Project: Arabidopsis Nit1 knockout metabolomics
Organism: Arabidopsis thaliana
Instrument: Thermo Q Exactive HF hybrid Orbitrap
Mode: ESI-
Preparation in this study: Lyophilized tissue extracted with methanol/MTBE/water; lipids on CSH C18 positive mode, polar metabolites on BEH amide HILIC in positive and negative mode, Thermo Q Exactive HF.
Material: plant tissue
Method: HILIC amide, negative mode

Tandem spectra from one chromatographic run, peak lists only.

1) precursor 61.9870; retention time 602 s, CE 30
61.987|1.00

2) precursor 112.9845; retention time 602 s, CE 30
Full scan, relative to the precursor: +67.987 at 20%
52.975|0.77
53.583|0.80
59.721|0.90
100.670|1.00

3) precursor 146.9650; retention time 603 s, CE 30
61.987|1.00

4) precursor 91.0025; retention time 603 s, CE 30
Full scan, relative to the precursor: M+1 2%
50.950|0.66
52.977|0.69
53.058|0.62
57.072|0.70
59.037|0.96
74.939|0.83
78.969|0.81
79.091|0.73
84.877|1.00

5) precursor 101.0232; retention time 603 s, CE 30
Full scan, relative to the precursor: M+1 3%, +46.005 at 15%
59.013|0.75
67.913|0.19
73.028|1.00
101.023|0.75

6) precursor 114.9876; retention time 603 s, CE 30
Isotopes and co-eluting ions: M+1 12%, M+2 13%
58.998|0.01
70.998|0.02
86.993|0.07
102.988|1.00

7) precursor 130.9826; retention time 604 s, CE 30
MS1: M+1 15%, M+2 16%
52.731|0.89
59.045|0.85
70.551|1.00
83.592|0.78
90.652|0.81
92.849|0.90
96.040|0.84

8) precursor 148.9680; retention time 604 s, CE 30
50.226|0.02
61.987|1.00
65.303|0.02
84.261|0.02
120.954|0.02

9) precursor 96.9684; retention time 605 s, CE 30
67.066|0.02
78.958|1.00
79.956|0.19

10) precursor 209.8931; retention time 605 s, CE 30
61.987|1.00

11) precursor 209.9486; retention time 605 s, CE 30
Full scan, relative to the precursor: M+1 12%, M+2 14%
61.987|1.00
209.949|0.85

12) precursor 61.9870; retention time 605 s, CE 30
61.987|1.00

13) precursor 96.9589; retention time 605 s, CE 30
78.958|0.05
79.956|0.05
96.959|1.00

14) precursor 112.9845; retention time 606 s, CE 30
61.520|0.90
61.887|0.96
65.176|0.92
67.431|1.00

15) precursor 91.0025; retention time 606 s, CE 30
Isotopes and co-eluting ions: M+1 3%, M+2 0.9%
51.570|0.91
55.656|0.87
59.091|0.87
65.924|0.84
70.751|1.00
78.823|0.85
79.202|0.93

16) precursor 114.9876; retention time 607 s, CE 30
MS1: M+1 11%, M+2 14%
58.998|0.01
67.028|0.01
71.013|0.01
81.056|0.01
86.993|0.07
102.988|1.00

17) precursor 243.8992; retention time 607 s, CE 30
61.987|1.00
108.976|0.04
122.046|0.04
175.968|0.09
197.904|0.83
215.916|0.04
243.899|0.41

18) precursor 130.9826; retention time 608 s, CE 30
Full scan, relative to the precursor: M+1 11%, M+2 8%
90.970|0.05
118.965|1.00

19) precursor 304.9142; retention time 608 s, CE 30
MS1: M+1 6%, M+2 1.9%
118.965|0.01
146.960|0.46
174.919|0.01
174.955|1.00
248.924|0.01
276.919|0.01
304.915|0.04

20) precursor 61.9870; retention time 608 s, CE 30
61.987|1.00

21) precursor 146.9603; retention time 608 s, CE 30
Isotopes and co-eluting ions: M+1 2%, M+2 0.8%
90.970|0.15
118.965|1.00
145.176|0.03
146.961|0.05

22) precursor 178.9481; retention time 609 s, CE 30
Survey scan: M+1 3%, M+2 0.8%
122.958|0.16
134.987|0.01
150.953|1.00
178.948|0.09

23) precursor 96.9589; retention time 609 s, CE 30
78.958|0.01
79.956|0.06
96.959|1.00

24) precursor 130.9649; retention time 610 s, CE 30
90.970|0.05
118.945|0.01
118.965|1.00

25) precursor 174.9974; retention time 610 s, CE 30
118.965|0.14
146.960|1.00
146.988|0.01

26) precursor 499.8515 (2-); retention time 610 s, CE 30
146.960|0.20
174.955|1.00
175.959|0.02
213.353|0.01
213.377|0.03
248.924|0.01
276.920|0.02
304.914|0.93
305.918|0.03
434.872|0.25
435.877|0.01
564.830|0.08

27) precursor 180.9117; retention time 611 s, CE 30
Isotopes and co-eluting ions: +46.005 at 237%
152.917|1.00
152.946|0.01
170.927|0.03
180.912|0.54

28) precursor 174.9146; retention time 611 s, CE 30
118.965|0.15
146.932|0.01
146.960|1.00

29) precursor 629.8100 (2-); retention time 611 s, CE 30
118.965|0.02
146.960|0.22
174.919|0.01
174.955|0.94
175.959|0.02
276.920|0.02
304.914|1.00
305.918|0.03
434.872|0.34
435.877|0.02
564.830|0.19
694.790|0.13
824.749|0.08
954.716|0.02

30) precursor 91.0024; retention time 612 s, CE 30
51.087|0.68
57.758|1.00
64.634|0.80
72.499|0.76
77.530|0.82
84.646|0.92

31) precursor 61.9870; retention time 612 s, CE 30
61.987|1.00

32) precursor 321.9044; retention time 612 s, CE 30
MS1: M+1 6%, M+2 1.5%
61.987|0.66
163.951|0.18
174.955|0.01
191.904|0.01
191.946|1.00
321.904|0.03

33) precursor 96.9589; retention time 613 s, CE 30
78.958|0.02
79.956|0.06
96.959|1.00

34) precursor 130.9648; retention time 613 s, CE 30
90.970|0.05
118.945|0.01
118.965|1.00

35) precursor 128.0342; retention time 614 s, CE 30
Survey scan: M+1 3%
52.750|0.03
128.034|1.00

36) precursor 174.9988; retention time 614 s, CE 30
118.965|0.16
146.960|1.00
146.989|0.01

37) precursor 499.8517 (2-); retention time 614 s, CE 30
118.966|0.01
146.960|0.21
174.955|1.00
175.960|0.02
217.395|0.02
248.925|0.01
276.919|0.01
304.914|0.91
305.919|0.03
434.872|0.26
564.829|0.08

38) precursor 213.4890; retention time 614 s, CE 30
64.969|1.00
89.884|0.45
105.117|0.46
136.963|0.57
149.116|0.47

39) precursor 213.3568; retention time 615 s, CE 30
61.987|0.24
63.961|0.28
64.969|1.00
67.006|0.18
147.100|0.24
149.116|0.31

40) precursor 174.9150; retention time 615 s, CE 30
118.965|0.16
146.932|0.01
146.960|1.00

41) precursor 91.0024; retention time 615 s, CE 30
53.921|0.80
55.034|0.82
55.055|0.82
62.081|1.00
70.042|0.71
72.081|0.75
74.887|0.89
82.943|0.90

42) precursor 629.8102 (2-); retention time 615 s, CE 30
146.960|0.19
174.955|0.88
304.914|1.00
305.917|0.03
434.872|0.35
564.831|0.18
694.789|0.12
824.746|0.09
954.701|0.02

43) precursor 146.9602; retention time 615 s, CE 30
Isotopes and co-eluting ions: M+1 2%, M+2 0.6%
51.606|0.08
56.100|0.07
76.507|0.08
78.563|0.08
80.197|0.07
118.965|1.00
126.600|0.09

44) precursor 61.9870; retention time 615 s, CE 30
61.987|1.00

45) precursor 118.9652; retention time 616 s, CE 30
50.091|0.21
71.287|0.24
90.970|1.00
111.691|0.24

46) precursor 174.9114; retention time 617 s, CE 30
118.965|0.15
146.960|1.00
146.989|0.01

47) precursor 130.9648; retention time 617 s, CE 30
90.970|0.05
118.944|0.01
118.965|1.00

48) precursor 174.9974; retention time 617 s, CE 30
118.965|0.16
146.933|0.01
146.960|1.00

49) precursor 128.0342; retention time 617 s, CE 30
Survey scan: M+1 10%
67.388|0.03
72.766|0.02
121.177|0.02
125.957|0.02
128.034|1.00

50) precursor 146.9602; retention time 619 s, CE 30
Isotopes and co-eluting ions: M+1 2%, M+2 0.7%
61.987|0.53
79.874|0.06
90.970|0.09
118.965|1.00

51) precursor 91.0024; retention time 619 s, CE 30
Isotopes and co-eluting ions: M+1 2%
51.022|1.00
56.186|0.97
56.444|0.85
56.655|0.95
67.402|0.84
75.540|0.99

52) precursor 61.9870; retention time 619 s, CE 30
61.987|1.00

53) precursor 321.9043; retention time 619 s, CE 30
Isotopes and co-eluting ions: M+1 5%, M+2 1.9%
61.987|0.52
163.951|0.14
174.956|0.01
191.904|0.01
191.946|1.00
321.903|0.03

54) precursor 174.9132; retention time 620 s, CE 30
118.965|0.15
146.960|1.00

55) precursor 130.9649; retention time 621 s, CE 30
90.970|0.05
118.965|1.00
118.986|0.01
118.989|0.01

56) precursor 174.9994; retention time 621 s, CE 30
118.965|0.14
146.960|1.00
146.989|0.01

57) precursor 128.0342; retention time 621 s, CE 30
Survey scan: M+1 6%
65.410|0.02
66.677|0.02
82.029|0.03
85.207|0.03
128.034|1.00

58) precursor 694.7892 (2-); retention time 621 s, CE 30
146.960|0.08
174.955|0.71
304.914|1.00
434.872|0.40
564.831|0.27
694.790|0.06
824.750|0.04
954.704|0.02

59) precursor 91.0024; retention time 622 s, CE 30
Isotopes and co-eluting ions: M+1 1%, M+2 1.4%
50.274|0.79
70.529|1.00
79.474|0.92

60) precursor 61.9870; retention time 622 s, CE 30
61.987|1.00
